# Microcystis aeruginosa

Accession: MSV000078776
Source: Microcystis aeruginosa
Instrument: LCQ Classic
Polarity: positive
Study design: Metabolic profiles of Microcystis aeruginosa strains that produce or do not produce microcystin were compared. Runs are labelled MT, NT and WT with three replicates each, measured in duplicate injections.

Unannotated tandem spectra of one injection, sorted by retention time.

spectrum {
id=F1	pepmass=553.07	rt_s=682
#mz	Abundance
423.9803	33
451.8709	6
480.8314	15
507.0583	29
508.9576	4
525.0020	100
535.0184	93
}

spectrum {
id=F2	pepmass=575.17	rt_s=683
#mz	Abundance
418.0252	14
461.9495	33
462.8993	7
489.2968	6
497.9594	6
503.5582	7
516.1187	14
516.9272	6
529.0547	8
531.0702	100
532.0664	17
547.0641	21
557.0941	82
558.0430	17
}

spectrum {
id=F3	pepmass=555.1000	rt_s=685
#mz	Abundance
199.7861	6
228.0033	5
252.2636	4
408.0330	4
425.1304	32
481.7708	5
507.1747	4
507.9132	22
509.0961	7
525.9332	53
527.3394	12
536.0415	100
536.9485	73
}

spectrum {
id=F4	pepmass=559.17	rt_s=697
#mz	Abundance
443.9808	12
458.1293	5
459.7392	8
476.0261	17
476.8793	5
488.0468	42
500.2109	8
513.1812	10
514.9934	100
531.0227	33
532.1050	13
540.3124	12
541.1902	18
542.1458	29
}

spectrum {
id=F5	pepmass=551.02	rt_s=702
#mz	Abundance
265.0624	5
421.8293	11
505.0131	10
508.0670	5
523.0166	62
532.1722	4
533.0310	100
}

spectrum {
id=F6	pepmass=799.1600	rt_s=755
#mz	Abundance
410.9645	16
590.9270	4
599.0309	19
698.9658	100
}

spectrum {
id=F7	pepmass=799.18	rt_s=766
#mz	Abundance
410.9936	12
491.1177	3
598.8748	16
691.0050	4
698.9619	100
}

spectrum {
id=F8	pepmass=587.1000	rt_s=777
#mz	Abundance
375.8716	9
419.9290	15
467.8970	9
475.9972	29
484.0040	4
495.0513	3
501.9291	8
521.0354	8
521.9946	8
539.0381	100
541.9412	7
542.9604	10
558.9534	14
568.9922	71
}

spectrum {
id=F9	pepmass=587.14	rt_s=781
#mz	Abundance
375.9479	7
419.9498	17
467.9246	9
475.9586	34
484.0311	4
495.0446	4
501.9080	8
521.1018	8
521.8958	6
539.0586	100
541.9954	7
542.9202	11
558.9609	12
568.9973	73
}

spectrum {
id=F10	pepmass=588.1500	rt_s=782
#mz	Abundance
419.9414	10
420.9584	11
467.9178	8
475.9756	16
476.9999	24
522.0573	11
539.0769	58
540.0520	100
542.9883	11
543.9431	10
559.0776	7
560.0229	13
569.0508	35
570.0190	70
}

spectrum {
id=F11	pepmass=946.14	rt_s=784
#mz	Abundance
369.9226	49
441.8701	7
459.7955	17
486.9172	23
529.0020	33
556.9412	26
650.0162	10
667.8395	10
715.1587	67
719.9082	49
733.0703	100
829.0127	64
847.0809	35
928.0270	22
}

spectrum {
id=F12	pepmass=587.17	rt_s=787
#mz	Abundance
375.8463	5
419.8798	16
467.8991	4
475.9479	23
501.8668	7
521.0886	11
521.9600	6
539.0032	100
541.9839	6
542.9163	8
559.0068	16
569.0220	71
}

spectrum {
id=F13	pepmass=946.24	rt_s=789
#mz	Abundance
369.8062	31
431.8025	15
459.8756	17
486.4730	10
487.0894	9
528.7599	19
556.8304	34
715.1223	76
719.8496	31
727.9347	15
733.0631	100
828.9602	44
847.0018	40
927.9668	19
}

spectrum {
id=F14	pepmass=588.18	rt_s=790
#mz	Abundance
392.8205	4
421.0778	5
468.3929	10
477.0103	26
503.0031	13
504.7924	12
511.8845	12
522.0941	11
539.9761	100
541.8395	4
542.9233	5
544.0815	6
560.0941	10
570.0845	60
}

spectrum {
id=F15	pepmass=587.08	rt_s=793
#mz	Abundance
375.7764	6
391.8066	5
419.9031	8
467.7823	15
475.8739	35
477.1837	5
501.7717	7
520.9939	6
522.0210	5
539.0479	100
541.7190	5
542.9941	6
559.0730	17
569.0481	73
}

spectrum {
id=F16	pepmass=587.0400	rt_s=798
#mz	Abundance
375.8137	12
419.9946	10
448.0895	3
449.9895	4
467.7170	10
475.8733	12
503.7054	9
504.8815	5
518.7361	4
522.0085	7
539.0322	100
542.3718	8
558.7877	4
569.0161	75
}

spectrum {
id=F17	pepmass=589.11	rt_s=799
#mz	Abundance
337.1215	16
394.8621	17
402.0897	40
411.8728	16
441.9131	16
460.9884	28
469.7560	18
534.0972	17
538.9966	16
540.2646	20
541.0083	83
561.0887	84
567.3597	15
571.0259	100
}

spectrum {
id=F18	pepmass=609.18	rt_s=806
#mz	Abundance
277.8157	5
427.8300	5
472.5110	4
506.0266	4
523.1187	9
524.3752	21
547.0745	4
549.7483	16
551.9211	16
558.6157	4
564.8286	12
565.8398	4
580.9434	100
581.9987	19
}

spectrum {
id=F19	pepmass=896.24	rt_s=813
#mz	Abundance
369.9706	26
486.7490	35
529.0679	15
556.7036	10
565.7694	12
574.9933	23
635.9570	16
665.1169	62
670.0404	11
683.1646	100
778.8004	26
797.1442	13
834.4938	17
878.3462	8
}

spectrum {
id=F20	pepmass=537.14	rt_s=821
#mz	Abundance
199.2538	5
242.9828	7
407.1252	8
409.0665	8
410.8733	9
423.2521	10
424.0292	18
451.9434	27
452.8817	11
480.9034	4
509.1042	100
509.9503	30
519.1960	9
519.9337	9
}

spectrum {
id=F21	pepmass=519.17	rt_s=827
#mz	Abundance
222.7796	13
336.9084	43
364.8501	33
404.9495	53
419.9133	9
433.9744	59
435.9653	64
447.9442	30
474.0383	9
475.1058	19
490.9866	100
491.9584	16
501.0143	74
501.9733	16
}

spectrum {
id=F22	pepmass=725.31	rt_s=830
#mz	Abundance
406.8073	4
492.0261	5
550.0803	10
568.0446	74
569.0546	11
593.9929	23
595.1010	5
612.0103	100
613.0208	21
707.0892	41
708.1851	8
}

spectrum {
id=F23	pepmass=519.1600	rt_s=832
#mz	Abundance
336.8484	44
364.7463	34
365.7139	15
404.8892	60
432.8325	19
433.9894	45
435.9874	61
447.9294	36
448.9642	15
462.1364	13
472.9378	20
491.0254	100
501.0541	63
502.3094	11
}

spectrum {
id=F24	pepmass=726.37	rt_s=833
#mz	Abundance
406.8929	11
549.9865	6
551.1409	8
568.1392	50
569.0563	55
570.0092	15
594.0934	13
594.9243	22
612.0049	100
613.0127	86
614.0962	15
695.0737	9
707.1289	44
708.1387	46
}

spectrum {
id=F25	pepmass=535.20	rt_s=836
#mz	Abundance
224.9599	3
268.9876	7
406.0986	4
424.0310	16
431.9944	4
449.9936	34
450.9826	3
461.1567	5
490.0544	5
491.0415	8
501.0828	4
507.0538	9
517.1228	100
518.0708	13
}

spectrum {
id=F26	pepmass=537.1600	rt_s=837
#mz	Abundance
268.9091	6
425.1027	13
426.0447	6
450.0167	6
450.9805	26
451.9683	13
462.0898	4
491.0469	8
492.0869	10
493.0760	6
507.9727	7
517.4803	4
518.1353	100
519.1245	52
}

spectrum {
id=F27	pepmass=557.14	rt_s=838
#mz	Abundance
472.1160	32
473.1272	10
498.0847	21
499.1135	9
500.0755	6
501.1102	6
511.0837	16
513.0156	23
514.1340	7
523.2913	5
529.0776	100
530.1277	28
539.1724	7
553.5325	4
}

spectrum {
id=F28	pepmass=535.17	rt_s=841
#mz	Abundance
224.9441	4
268.9175	6
406.0040	4
423.9861	15
432.0350	4
449.9595	31
461.0189	6
490.1238	3
490.9987	8
501.1008	4
507.0435	8
516.5002	3
517.1174	100
518.1035	11
}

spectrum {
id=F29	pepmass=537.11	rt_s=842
#mz	Abundance
269.0026	4
424.0142	5
425.0474	12
426.0266	6
450.0540	7
450.9748	29
452.0101	11
462.1320	4
491.1140	5
492.0879	9
502.0936	4
508.1302	9
518.1160	100
519.0909	46
}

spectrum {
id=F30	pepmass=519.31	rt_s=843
#mz	Abundance
222.8432	18
336.9214	21
364.8849	22
404.9176	30
408.0560	19
433.8743	78
435.9794	59
447.9869	19
472.8953	13
476.0818	17
491.0095	100
491.9997	23
501.0084	63
501.9913	33
}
